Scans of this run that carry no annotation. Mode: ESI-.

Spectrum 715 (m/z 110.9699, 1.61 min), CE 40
78.9588(100)
92.0853(38)
110.9695(37)
92.9771(23)
55.0182(23)
52.0609(22)

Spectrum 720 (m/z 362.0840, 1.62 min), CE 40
88.9876(100)
60.9924(22)

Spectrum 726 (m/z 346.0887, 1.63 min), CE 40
92.0853(100)
110.0247(28)
169.0604(28)
346.0870(26)
84.9403(23)
103.9430(21)
61.9392(21)

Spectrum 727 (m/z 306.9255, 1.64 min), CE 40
144.9456(100)
90.9711(29)
216.9306(16)

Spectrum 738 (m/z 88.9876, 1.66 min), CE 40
60.9924(100)
88.9876(72)

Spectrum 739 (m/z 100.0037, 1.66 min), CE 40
72.9925(100)
100.0037(12)

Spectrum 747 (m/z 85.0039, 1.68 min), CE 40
85.0038(100)
57.9927(6)

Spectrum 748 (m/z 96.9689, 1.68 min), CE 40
78.9585(100)
79.9569(87)

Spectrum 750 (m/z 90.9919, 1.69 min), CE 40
90.9919(100)
62.9967(98)
60.9924(67)
72.9925(50)
61.9960(25)
79.0678(13)
70.0242(11)

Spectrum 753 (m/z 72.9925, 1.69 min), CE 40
72.9925(100)
56.9931(2)
64.8162(2)

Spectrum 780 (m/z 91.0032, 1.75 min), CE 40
60.9926(100)
62.9967(90)
61.9961(30)
72.9928(24)

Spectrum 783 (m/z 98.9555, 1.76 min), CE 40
98.9557(100)
72.9926(5)
81.9527(4)
71.0133(2)
55.0182(1)

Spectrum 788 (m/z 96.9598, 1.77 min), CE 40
96.9599(100)
78.9585(5)
79.9570(4)

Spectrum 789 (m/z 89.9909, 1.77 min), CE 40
60.9924(100)
89.9912(5)
61.9958(4)

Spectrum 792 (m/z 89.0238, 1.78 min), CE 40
60.9924(100)
89.0241(7)

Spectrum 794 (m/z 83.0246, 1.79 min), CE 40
83.0246(100)
68.0010(2)
55.0182(1)

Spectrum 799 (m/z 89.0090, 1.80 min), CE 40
60.9924(100)

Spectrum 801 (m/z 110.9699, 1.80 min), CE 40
78.9584(100)
110.9699(80)
92.0831(67)
57.0194(64)
58.9294(59)

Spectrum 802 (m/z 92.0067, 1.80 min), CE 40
65.0139(100)
62.9967(62)
60.9924(26)
72.9925(22)
88.8786(6)

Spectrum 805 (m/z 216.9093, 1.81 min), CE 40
96.9599(100)
144.9457(13)
90.9712(8)
88.9875(2)

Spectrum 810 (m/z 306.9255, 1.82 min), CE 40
144.9456(100)
90.9711(30)
216.9307(14)

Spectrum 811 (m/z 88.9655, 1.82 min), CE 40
60.9924(100)

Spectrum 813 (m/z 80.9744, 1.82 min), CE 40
50.8477(100)

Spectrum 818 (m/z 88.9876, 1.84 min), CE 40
60.9924(100)
88.9876(63)

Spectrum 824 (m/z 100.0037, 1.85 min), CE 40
72.9925(100)
100.0037(12)

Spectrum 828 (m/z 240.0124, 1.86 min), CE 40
150.0175(100)
114.9520(72)
88.9879(22)
168.9260(22)
104.9282(16)
92.0839(15)
118.9665(15)
168.8896(12)
103.9203(11)
184.0155(10)

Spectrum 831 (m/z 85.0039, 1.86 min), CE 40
85.0039(100)
57.9928(6)
63.0948(1)

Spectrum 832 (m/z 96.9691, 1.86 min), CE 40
78.9585(100)
79.9569(64)

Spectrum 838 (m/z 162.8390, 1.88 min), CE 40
162.8391(100)
59.0132(26)
118.9929(26)
72.9926(9)
100.9874(7)
73.0290(5)

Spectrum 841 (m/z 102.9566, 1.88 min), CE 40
59.0131(100)
57.0340(8)
51.9969(3)

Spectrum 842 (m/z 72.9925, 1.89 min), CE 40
72.9925(100)
54.1723(2)
54.0476(2)
65.7801(2)
52.4818(1)
51.7637(1)
56.3960(1)

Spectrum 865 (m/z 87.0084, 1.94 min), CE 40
87.0083(100)
59.0132(6)
51.5386(2)
70.1555(2)

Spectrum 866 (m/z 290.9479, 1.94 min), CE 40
128.9682(100)
92.0836(47)
74.9935(36)
139.8380(16)

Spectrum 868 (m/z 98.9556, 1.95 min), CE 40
98.9557(100)
72.9925(11)
71.0133(4)
81.9527(4)
78.9585(1)
80.9627(1)
55.0182(1)

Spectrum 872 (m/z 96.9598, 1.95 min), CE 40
96.9599(100)
78.9585(10)
79.9569(5)

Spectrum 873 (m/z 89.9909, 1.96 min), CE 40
60.9924(100)
89.9911(5)
61.9958(4)

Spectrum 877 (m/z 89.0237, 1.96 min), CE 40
60.9924(100)
89.0240(5)

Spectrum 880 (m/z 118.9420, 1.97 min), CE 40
72.9927(100)
75.0082(89)
118.9424(83)
95.9519(34)
59.0133(14)
100.9878(14)
57.0338(8)
71.0133(3)
78.9588(2)

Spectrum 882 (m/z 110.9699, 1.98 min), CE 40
110.9699(100)
78.9585(65)
92.0856(64)
83.0139(61)
65.9980(56)

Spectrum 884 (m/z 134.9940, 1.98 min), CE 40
92.0250(100)
65.0140(6)
133.0157(3)
66.0093(2)

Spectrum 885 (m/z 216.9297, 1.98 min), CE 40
96.9599(100)
144.9456(81)
90.9711(49)
170.8835(7)
88.9876(5)
109.8559(4)
92.0832(4)

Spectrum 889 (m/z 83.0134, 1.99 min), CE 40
83.0137(100)
55.0181(60)
60.0836(12)

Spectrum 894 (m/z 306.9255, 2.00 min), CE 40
144.9456(100)
90.9711(30)
216.9307(14)

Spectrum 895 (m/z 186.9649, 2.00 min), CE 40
158.9979(100)
88.9877(37)
57.0339(26)
96.9599(20)
131.0029(8)
118.9666(7)
60.9924(7)
78.9591(2)
142.9400(2)

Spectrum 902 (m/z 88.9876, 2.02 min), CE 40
60.9924(100)
88.9876(60)

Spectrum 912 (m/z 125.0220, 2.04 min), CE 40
57.0338(100)

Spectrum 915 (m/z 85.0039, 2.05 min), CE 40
85.0039(100)
57.9928(5)

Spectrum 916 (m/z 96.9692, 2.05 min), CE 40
78.9585(100)
79.9568(26)

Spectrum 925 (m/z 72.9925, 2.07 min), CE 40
72.9925(100)
59.1310(2)

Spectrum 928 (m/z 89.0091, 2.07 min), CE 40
60.9924(100)

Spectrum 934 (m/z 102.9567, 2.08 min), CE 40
59.0131(100)

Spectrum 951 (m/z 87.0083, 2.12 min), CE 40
87.0083(100)
59.0133(5)
75.0207(3)
61.9508(3)

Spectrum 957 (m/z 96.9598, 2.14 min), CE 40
96.9599(100)
78.9585(26)
79.9569(5)

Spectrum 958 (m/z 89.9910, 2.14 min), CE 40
60.9924(100)
89.9912(5)
61.9959(4)

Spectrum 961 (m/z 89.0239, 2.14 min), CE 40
60.9924(100)
89.0241(3)

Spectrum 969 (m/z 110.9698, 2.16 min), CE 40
78.9588(100)
110.9700(96)
65.9980(72)

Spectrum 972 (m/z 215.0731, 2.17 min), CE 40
129.0367(100)
88.9878(58)
215.0732(51)
143.0328(24)
97.0267(20)
103.0399(10)
57.0338(10)
128.0403(5)
60.9926(5)
96.9599(5)

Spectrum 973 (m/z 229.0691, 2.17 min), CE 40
116.9831(100)
103.0398(100)
59.0131(58)
138.9655(50)
92.0820(16)
110.9696(15)
156.8950(14)
92.0867(10)
188.0578(6)

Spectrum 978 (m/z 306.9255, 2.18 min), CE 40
144.9456(100)
90.9711(32)
216.9304(15)

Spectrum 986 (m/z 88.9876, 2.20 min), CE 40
60.9924(100)
88.9876(62)

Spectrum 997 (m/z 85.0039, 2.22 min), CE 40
85.0039(100)
57.9927(6)

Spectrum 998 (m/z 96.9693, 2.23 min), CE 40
78.9585(100)
79.9568(14)

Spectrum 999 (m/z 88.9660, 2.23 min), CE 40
60.9925(100)

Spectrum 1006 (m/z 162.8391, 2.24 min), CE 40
162.8390(100)
103.0400(19)
118.9926(16)
59.0131(10)
72.9925(4)
73.0289(3)
100.9878(2)
88.9878(2)
57.0340(2)

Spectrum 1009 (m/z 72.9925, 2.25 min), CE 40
72.9925(100)
58.1722(2)
57.8780(2)
56.2973(1)

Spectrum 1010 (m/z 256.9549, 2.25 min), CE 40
73.0289(100)
117.0197(77)
116.9831(73)
138.9641(61)
88.0404(47)
144.9228(41)
105.0835(38)
75.9964(35)

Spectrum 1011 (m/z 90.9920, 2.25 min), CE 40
62.9967(100)
90.9921(69)
60.9924(61)
72.9926(23)
61.9958(19)
56.0828(9)

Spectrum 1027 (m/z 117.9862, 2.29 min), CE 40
73.0289(100)
99.0084(9)
74.0323(8)

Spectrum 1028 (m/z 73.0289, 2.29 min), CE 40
73.0289(100)
55.0181(2)
52.8184(2)
68.0931(1)
54.7606(1)

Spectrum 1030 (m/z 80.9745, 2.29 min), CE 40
76.8249(100)
79.1244(88)

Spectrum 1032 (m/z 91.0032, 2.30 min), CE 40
62.9967(100)
60.9926(91)
72.9926(30)
61.9958(22)

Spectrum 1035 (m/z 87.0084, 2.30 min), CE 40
87.0084(100)
59.0133(9)
68.7729(4)
53.4945(4)
54.9391(4)
81.7203(4)
54.5844(4)
54.8394(4)

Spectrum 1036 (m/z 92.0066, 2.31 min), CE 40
65.0139(100)
62.9967(74)
72.9927(40)
60.9924(28)
73.9962(7)

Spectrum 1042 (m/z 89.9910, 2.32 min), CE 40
60.9924(100)
89.9911(6)
61.9958(4)

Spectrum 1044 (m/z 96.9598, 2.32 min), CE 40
96.9599(100)
78.9585(51)
79.9570(4)

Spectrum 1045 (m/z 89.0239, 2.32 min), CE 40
60.9924(100)
89.0241(3)

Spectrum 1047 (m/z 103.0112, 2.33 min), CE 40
57.0338(100)
73.0290(5)
85.0290(4)
101.0246(3)

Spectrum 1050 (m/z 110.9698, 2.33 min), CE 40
78.9588(100)
92.0826(86)
83.0246(73)
110.9700(72)
65.9978(54)

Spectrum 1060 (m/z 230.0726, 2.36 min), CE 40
103.0399(100)
57.0338(19)
104.0431(16)

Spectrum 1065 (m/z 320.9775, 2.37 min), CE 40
156.9819(100)
177.0086(96)
230.9823(81)
158.9976(53)
144.9455(49)
92.0835(46)
174.9931(31)
118.9421(14)
88.9879(12)
90.9708(8)

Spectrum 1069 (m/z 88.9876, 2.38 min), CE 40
60.9925(100)
88.9876(63)

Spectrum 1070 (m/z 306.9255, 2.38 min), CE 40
144.9456(100)
90.9710(32)
216.9306(12)

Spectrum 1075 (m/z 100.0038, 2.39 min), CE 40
72.9925(100)
100.0037(15)

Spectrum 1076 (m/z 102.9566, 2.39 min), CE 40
57.0338(100)
59.0131(17)
73.0289(11)
101.0244(2)

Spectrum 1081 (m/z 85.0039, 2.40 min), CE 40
85.0039(100)
57.9927(6)

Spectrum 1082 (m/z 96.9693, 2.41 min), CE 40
78.9585(100)
79.9568(6)

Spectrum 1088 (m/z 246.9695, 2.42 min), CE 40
116.9831(100)
128.9683(19)
138.9652(18)
122.8833(14)

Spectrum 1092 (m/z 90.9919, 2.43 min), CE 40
62.9967(100)
90.9920(83)
60.9924(72)
72.9928(45)
61.9959(41)

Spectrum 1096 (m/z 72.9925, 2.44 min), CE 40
72.9925(100)
66.4789(1)
53.2027(1)
60.0239(1)

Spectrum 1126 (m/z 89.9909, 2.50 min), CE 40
60.9924(100)
89.9912(5)
61.9958(4)

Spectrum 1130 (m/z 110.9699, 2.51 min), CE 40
78.9590(100)
110.9699(86)
95.8632(77)
78.2414(70)
52.1449(67)

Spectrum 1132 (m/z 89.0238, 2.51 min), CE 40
60.9924(100)
89.0241(2)

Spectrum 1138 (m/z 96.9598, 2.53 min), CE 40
96.9599(100)
78.9585(74)
79.9568(4)

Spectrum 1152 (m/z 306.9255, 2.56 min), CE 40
144.9456(100)
90.9710(29)
216.9305(13)

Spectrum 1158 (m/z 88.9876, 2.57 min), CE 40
60.9924(100)
88.9876(70)

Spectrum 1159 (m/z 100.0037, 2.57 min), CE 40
72.9925(100)
100.0037(12)

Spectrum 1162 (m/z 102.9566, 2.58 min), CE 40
59.0132(100)
57.0339(95)
73.0290(6)
85.0291(4)

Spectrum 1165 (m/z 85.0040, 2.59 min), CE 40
85.0039(100)
57.9929(6)
59.9272(1)

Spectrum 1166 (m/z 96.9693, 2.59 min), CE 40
78.9585(100)
96.9690(17)
79.9569(5)

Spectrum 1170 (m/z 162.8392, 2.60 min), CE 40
162.8390(100)
118.9928(23)
59.0133(17)
72.9926(10)
73.0289(8)

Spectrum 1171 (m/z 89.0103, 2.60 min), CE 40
60.9924(100)

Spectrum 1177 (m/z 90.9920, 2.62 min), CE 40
62.9968(100)
60.9924(84)
90.9920(80)
61.9960(32)
72.9924(29)
63.9611(12)

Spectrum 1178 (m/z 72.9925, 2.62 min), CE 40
72.9926(100)
56.3285(2)

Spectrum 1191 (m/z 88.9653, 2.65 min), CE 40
60.9924(100)

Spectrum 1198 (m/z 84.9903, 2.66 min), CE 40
57.9927(100)
57.0740(13)

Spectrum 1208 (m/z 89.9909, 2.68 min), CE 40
60.9924(100)
89.9912(5)
61.9958(4)

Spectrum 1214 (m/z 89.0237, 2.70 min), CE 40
60.9924(100)
89.0241(2)

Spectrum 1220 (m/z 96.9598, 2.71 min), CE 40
78.9585(100)
96.9600(97)
79.9567(4)

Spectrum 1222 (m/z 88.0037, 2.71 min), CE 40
60.9924(100)
53.5655(6)
50.6385(5)
62.5658(5)

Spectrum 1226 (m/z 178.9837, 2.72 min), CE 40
88.9876(100)
59.0132(79)
71.0133(50)
60.9924(27)
89.0242(19)
134.9681(18)
134.9881(12)
90.9979(10)
96.9884(7)
85.0291(5)

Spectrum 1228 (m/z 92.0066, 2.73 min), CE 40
65.0140(100)
62.9967(89)
72.9926(46)
60.9924(21)
72.9401(9)

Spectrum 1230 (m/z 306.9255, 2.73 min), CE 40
144.9456(100)
90.9711(31)
216.9308(13)

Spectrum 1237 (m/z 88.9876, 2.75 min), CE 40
60.9924(100)
88.9876(64)

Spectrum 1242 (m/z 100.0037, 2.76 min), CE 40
72.9925(100)
100.0038(12)

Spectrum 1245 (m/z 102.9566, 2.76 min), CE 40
59.0131(100)
57.0339(60)
73.0289(4)
101.0244(2)

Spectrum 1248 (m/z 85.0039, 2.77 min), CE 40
85.0039(100)
57.9928(8)
62.9195(1)

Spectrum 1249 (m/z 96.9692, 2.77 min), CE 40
78.9585(100)
96.9691(18)
79.9568(3)

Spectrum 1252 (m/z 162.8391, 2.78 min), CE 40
162.8390(100)
118.9925(35)
72.9926(24)
59.0131(19)
73.0290(9)
100.9881(8)
88.9876(7)

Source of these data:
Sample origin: Canis lupus familiaris
Mass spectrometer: Thermo Q Exactive Orbitrap
Sample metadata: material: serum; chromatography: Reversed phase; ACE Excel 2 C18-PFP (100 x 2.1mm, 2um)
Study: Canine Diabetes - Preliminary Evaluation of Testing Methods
